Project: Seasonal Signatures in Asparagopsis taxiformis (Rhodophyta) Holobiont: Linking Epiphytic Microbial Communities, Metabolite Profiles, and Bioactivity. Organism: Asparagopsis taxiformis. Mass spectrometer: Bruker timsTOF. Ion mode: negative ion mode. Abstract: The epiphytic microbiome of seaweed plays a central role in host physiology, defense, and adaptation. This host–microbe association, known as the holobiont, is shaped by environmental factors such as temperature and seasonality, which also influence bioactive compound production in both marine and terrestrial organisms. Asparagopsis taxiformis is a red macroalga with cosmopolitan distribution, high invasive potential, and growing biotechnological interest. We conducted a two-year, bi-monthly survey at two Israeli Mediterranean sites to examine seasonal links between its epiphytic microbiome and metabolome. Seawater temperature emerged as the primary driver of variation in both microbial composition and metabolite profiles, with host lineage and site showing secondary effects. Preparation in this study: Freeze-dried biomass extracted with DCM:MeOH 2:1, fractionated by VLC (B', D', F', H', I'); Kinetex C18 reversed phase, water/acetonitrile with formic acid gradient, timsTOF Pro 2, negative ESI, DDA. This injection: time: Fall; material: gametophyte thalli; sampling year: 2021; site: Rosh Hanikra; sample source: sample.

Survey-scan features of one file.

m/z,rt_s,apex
154.9472,532,1.5e3
130.9441,532,1.3e3
495.3182,536,6.6e3
672.2925,536,4.0e3
613.5583,536,2.3e3
383.1744,536,2.0e3
256.4217,538,7.5e3
256.6256,538,6.9e3
345.0724,538,6.4e3
293.2490,538,6.0e3
256.8476,538,5.8e3
886.5017,538,5.7e3
313.1916,538,5.3e3
236.9164,538,4.6e3
257.0721,538,4.4e3
658.2769,538,4.2e3
257.1934,538,4.2e3
351.2210,538,3.9e3
914.5345,538,3.3e3
711.4233,538,3.0e3
313.2369,538,2.3e3
534.3815,538,2.0e3
260.8413,538,1.7e3
425.1851,538,1.7e3
353.2148,538,1.7e3
355.0569,538,1.5e3
255.9827,540,7.5e3
743.4586,540,6.8e3
680.3177,540,5.1e3
355.2122,540,3.3e3
475.3449,540,3.1e3
315.1895,540,2.0e3
556.3023,540,1.2e3
377.3035,541,5.4e3
413.2804,541,3.6e3
411.1695,541,2.1e3
460.6708,541,1.8e3
681.2864,543,2.3e3
339.2903,543,1.9e3
702.3294,545,2.0e3
